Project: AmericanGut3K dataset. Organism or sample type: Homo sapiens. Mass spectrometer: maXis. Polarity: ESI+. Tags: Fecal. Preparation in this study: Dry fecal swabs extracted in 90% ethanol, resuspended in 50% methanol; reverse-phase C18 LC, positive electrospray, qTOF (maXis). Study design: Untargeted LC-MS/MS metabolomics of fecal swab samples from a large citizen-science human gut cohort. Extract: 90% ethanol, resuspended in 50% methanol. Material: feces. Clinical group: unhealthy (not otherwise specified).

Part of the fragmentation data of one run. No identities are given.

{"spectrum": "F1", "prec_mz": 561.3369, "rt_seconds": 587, "mz": [559.509,559.383,533.032,516.324,515.330,515.267,513.321,503.309,458.283,457.273,412.264,361.296,310.307,283.273,282.877,282.278,281.296,228.203,227.200,191.140,124.089,121.097], "intensity": [169,999,75,118,111,63,50,53,63,48,48,60,317,91,78,143,58,55,161,60,181,78]}

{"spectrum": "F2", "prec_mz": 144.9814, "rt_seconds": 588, "mz": [144.981,131.962,121.967,76.276], "intensity": [243,115,999,59]}

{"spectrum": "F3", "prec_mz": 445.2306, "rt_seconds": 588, "mz": [443.332,443.300,443.229,418.228,401.240,399.239,360.031,341.194,315.129,307.281,273.142,137.056,119.087], "intensity": [973,999,143,123,195,110,117,415,143,104,104,195,195]}

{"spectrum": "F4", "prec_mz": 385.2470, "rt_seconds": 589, "mz": [383.274,342.192,341.203,341.164,339.338,338.342,325.341,322.717,312.903,230.185,227.216,174.140,97.102], "intensity": [999,82,92,110,96,376,124,119,151,105,101,124,160]}

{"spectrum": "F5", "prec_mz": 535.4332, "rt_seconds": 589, "mz": [535.431,533.320,533.283,532.461,532.378,532.305,520.532,509.192,507.728,475.305,444.377,382.210,308.806,299.307,283.113,282.278,281.299,243.205,209.123,185.132,131.084,121.103], "intensity": [999,131,49,63,135,49,73,46,51,44,82,66,46,165,44,392,80,48,44,48,60,65]}

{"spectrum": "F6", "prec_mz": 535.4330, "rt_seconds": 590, "mz": [535.431,533.493,533.357,533.317,532.535,532.393,532.314,521.522,520.514,477.300,445.374,311.300,283.283,282.280,267.207,264.268,225.158,211.002,201.132,133.100,132.088,81.073], "intensity": [999,54,100,117,82,61,129,68,82,54,83,59,83,374,80,71,54,53,66,48,51,51]}

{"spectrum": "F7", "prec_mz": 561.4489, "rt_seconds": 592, "mz": [561.445,559.871,559.512,559.475,559.380,558.805,558.761,545.156,542.562,515.884,515.321,469.303,467.230,383.290,310.306,309.326,282.280,241.196,223.174,168.075,124.087,121.095], "intensity": [716,95,171,65,999,47,82,70,46,59,215,46,47,46,44,47,59,42,46,57,63,51]}

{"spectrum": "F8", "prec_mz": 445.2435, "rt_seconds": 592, "mz": [445.240,443.333,443.295,443.255,443.153,426.385,399.234,368.180,357.193,283.150,225.040,122.063], "intensity": [999,410,239,36,56,52,79,52,72,61,45,65]}

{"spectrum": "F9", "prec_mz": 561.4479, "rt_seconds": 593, "mz": [561.449,559.569,559.522,559.458,559.381,559.310,559.249,558.483,516.328,515.321,473.276,459.282,446.243,443.275,401.218,375.282,328.331,310.314,309.326,153.162,133.102], "intensity": [378,48,105,60,999,64,33,35,68,143,35,41,35,43,54,48,39,46,60,74,43]}

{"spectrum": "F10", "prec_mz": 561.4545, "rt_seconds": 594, "mz": [561.448,559.870,559.510,559.380,558.459,530.750,515.318,473.261,471.317,469.330,459.286,458.273,445.966,321.227,311.312,310.311,282.277,252.273,207.176,203.130,197.077,119.045], "intensity": [268,74,272,999,58,46,136,46,46,65,51,46,55,76,46,134,155,55,65,65,58,51]}

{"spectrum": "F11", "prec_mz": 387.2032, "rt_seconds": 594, "mz": [387.199,385.256,385.205,383.801,383.112,345.008,341.192,222.223,205.174,175.102,121.100], "intensity": [999,313,93,32,36,44,103,54,44,81,52]}

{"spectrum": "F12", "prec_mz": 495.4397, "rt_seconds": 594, "mz": [495.440,493.545,493.479,493.223,492.516,490.827,487.979,475.460,454.338,437.209,437.124,433.342,373.320,283.261,184.177,155.138,123.114,109.103,96.086,89.055,87.045,74.965], "intensity": [999,71,53,117,47,45,57,47,45,63,44,69,45,63,51,59,53,59,44,61,188,49]}

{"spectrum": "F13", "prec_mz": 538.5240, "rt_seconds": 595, "mz": [536.463,536.428,535.432,521.502,520.508,519.217,502.490,450.329,346.272,299.303,283.280,282.277,281.291,273.200,265.268,264.268,263.925,256.207,253.268,252.269,166.086,85.102], "intensity": [130,276,285,128,458,67,135,70,70,158,211,423,72,59,67,999,80,59,89,172,57,70]}

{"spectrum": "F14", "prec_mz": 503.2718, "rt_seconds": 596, "mz": [501.334,500.949,500.397,472.974,459.317,459.267,458.287,458.241,457.276,399.226,326.229,183.059,168.081], "intensity": [434,323,202,283,424,273,293,313,999,262,222,353,545]}

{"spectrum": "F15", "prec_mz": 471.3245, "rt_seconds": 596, "mz": [469.313,469.206,468.511,468.375,450.465,429.282,427.263,387.236,330.809,231.123,137.095,132.097], "intensity": [545,909,696,727,727,696,848,696,575,787,999,817]}

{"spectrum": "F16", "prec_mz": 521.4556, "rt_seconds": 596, "mz": [521.462,519.478,519.260,519.060,518.342,488.206,479.016,465.302,282.274,271.280,266.251,264.272,264.240,260.032,252.275,228.132,156.136,138.136,122.105,101.094,95.086,79.059], "intensity": [999,44,57,61,103,35,37,50,48,42,70,79,44,55,48,53,75,64,66,57,61,75]}

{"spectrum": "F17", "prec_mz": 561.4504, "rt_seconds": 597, "mz": [561.449,559.560,559.505,559.473,559.382,558.655,543.539,534.898,523.471,516.327,516.261,515.326,515.257,513.340,391.406,366.312,361.274,357.102,348.195,315.318,281.298,185.120], "intensity": [759,54,59,49,999,49,44,68,39,73,49,123,39,61,39,57,39,37,42,56,49,81]}

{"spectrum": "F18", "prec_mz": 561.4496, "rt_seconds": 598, "mz": [561.446,559.565,559.467,559.378,559.303,558.568,558.319,515.312,469.313,457.273,411.268,400.227,385.184,317.287,284.745,282.278,280.139,279.191,264.281,257.222,256.225,231.164], "intensity": [703,36,58,999,65,43,36,70,50,120,40,38,38,40,84,57,36,45,74,38,41,81]}

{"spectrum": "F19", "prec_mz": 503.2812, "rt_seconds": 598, "mz": [503.285,501.425,501.348,501.297,457.279,455.188,421.219,377.380,354.228,343.203,343.173,242.284,237.060,204.087,88.047], "intensity": [999,47,75,46,167,26,32,33,29,36,29,36,36,35,46]}

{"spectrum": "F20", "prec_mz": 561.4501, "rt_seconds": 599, "mz": [561.449,559.772,559.560,559.382,559.205,559.079,541.563,537.868,515.322,495.260,469.303,458.293,416.240,348.260,339.295,282.232,258.212,257.208,209.125,126.067,124.084,117.097], "intensity": [749,39,36,999,55,31,39,39,216,40,36,55,30,54,31,40,39,30,42,55,39,48]}

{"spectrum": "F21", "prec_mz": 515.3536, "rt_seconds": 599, "mz": [515.357,513.533,513.478,513.326,512.479,512.384,512.244,469.319,467.387,431.337,427.277,319.306,313.283,309.054,285.236,284.273,283.266,257.212,256.266,176.961,89.058], "intensity": [999,45,39,47,39,104,43,251,37,53,35,51,39,33,55,53,92,43,53,53,51]}

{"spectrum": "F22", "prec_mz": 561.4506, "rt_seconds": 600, "mz": [561.449,559.520,559.475,559.378,559.298,515.403,515.315,514.386,489.741,457.278,412.277,399.144,333.164,282.278,248.729,244.734,205.133,171.134,156.132,124.070,121.097,113.058], "intensity": [487,114,71,999,41,29,97,29,36,45,43,30,44,66,48,38,29,37,44,32,40,38]}

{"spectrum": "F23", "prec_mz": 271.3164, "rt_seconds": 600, "mz": [268.988,255.243,254.902,254.211,137.098,85.101,77.038], "intensity": [317,428,571,476,428,999,397]}

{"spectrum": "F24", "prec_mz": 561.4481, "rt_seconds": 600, "mz": [561.449,559.529,559.445,559.380,558.582,558.476,516.279,515.330,488.318,469.312,467.310,459.278,423.786,355.210,310.311,303.276,283.262,282.303,282.280,282.238,225.066,140.046], "intensity": [359,196,57,999,23,29,28,67,38,25,28,29,33,38,83,32,23,47,56,31,29,31]}

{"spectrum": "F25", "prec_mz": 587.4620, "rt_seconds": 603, "mz": [587.466,585.443,584.553,584.491,583.913,576.831,575.308,567.272,548.005,519.325,433.980,429.101,380.280,375.199,289.952,243.060,228.195,195.092,159.140,147.118,121.071,100.084], "intensity": [999,125,135,72,125,66,72,85,78,66,75,75,103,132,85,69,66,106,72,85,116,78]}

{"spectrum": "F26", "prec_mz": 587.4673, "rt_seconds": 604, "mz": [587.461,585.541,585.493,585.440,585.201,584.873,584.551,584.385,583.894,549.371,547.914,454.982,452.302,398.841,352.895,325.210,291.228,287.158,283.267,240.914,175.072,149.948], "intensity": [999,81,56,84,84,73,56,59,123,56,56,76,59,56,64,76,56,78,84,73,73,76]}

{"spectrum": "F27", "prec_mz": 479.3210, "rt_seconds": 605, "mz": [479.326,477.407,477.312,476.192,439.207,436.992,352.940,330.848,325.101,277.263,229.211,211.008,198.225,142.947], "intensity": [999,52,93,72,46,83,49,52,52,62,67,41,67,95]}

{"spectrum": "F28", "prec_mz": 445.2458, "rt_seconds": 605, "mz": [445.240,443.333,443.257,400.239,399.231,376.960,342.204,341.180,291.039,283.147,263.163,167.071,113.119,90.975], "intensity": [999,425,103,66,115,60,34,40,58,32,66,60,42,50]}

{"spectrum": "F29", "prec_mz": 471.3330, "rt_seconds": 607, "mz": [471.332,469.331,469.204,469.102,433.014,413.218,351.177,345.169,287.191,283.226,283.177,265.257,231.174,135.118,135.043,97.064], "intensity": [999,103,52,42,61,54,40,61,50,50,48,52,50,46,46,42]}

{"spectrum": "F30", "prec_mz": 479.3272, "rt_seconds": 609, "mz": [479.327,477.357,477.295,476.415,476.281,465.356,461.239,422.079,421.197,419.256,399.967,311.140,283.173,239.141,205.157,172.031,157.087,146.052,124.937,98.985], "intensity": [999,62,62,51,60,60,45,48,114,65,62,187,48,77,77,57,77,68,253,142]}
